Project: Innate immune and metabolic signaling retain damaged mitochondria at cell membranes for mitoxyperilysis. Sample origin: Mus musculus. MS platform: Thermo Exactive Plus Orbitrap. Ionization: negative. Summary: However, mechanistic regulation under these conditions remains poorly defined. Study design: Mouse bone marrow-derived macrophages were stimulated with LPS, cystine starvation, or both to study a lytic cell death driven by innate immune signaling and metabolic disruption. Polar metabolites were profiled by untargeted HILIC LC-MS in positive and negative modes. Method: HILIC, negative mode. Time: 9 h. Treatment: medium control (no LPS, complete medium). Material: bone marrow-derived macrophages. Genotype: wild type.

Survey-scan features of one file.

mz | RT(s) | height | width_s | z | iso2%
236.077 | 1143 | 1.6e5 | 12 | - | -
411.100 | 1143 | 1.4e5 | 17 | - | -
717.132 | 1143 | 1.4e5 | 14 | - | -
432.046 | 1143 | 9.9e4 | 19 | - | -
450.040 | 1143 | 9.2e4 | 19 | - | -
681.997 | 1146 | 5.8e5 | 9 | - | -
319.013 | 1146 | 3.9e5 | 10 | - | -
553.123 | 1146 | 3.2e5 | 14 | 1 | -
471.121 | 1146 | 3.2e5 | 17 | - | -
504.499 | 1146 | 2.0e5 | 9 | - | -
330.005 | 1146 | 1.5e5 | 10 | - | -
329.097 | 1146 | 1.2e5 | 19 | - | -
366.128 | 1146 | 1.2e5 | 14 | - | -
318.080 | 1146 | 8.6e4 | 12 | - | -
250.046 | 1146 | 8.4e4 | 29 | - | -
308.956 | 1146 | 8.0e4 | 45 | - | -
574.952 | 1146 | 7.1e4 | 17 | - | -
341.109 | 1148 | 3.0e5 | 7 | - | -
179.056 | 1148 | 2.6e5 | 14 | - | -
410.945 | 1148 | 2.0e5 | 38 | - | -
448.004 | 1148 | 1.9e5 | 26 | - | -
656.998 | 1148 | 1.5e5 | 33 | - | -
514.049 | 1148 | 1.2e5 | 12 | - | -
168.043 | 1148 | 1.1e5 | 10 | - | -
330.938 | 1148 | 1.1e5 | 31 | - | -
274.152 | 1148 | 1.1e5 | 14 | - | -
141.042 | 1148 | 8.8e4 | 22 | - | -
140.969 | 1148 | 7.3e4 | 19 | - | -
78.959 | 1150 | 1.2e6 | 26 | - | -
284.125 | 1150 | 2.1e5 | 36 | - | -
402.010 | 1150 | 1.4e5 | 19 | - | -
288.971 | 1150 | 1.2e5 | 33 | - | -
492.990 | 1150 | 1.2e5 | 19 | - | -
295.005 | 1150 | 1.2e5 | 24 | - | -
693.337 | 1150 | 1.1e5 | 12 | - | -
141.056 | 1150 | 7.3e4 | 29 | - | -
741.074 | 1153 | 6.7e5 | 9 | 3 | -
279.450 | 1153 | 4.7e5 | 22 | 1 | -
749.072 | 1153 | 1.8e5 | 9 | - | -
146.025 | 1153 | 8.3e4 | 48 | - | -
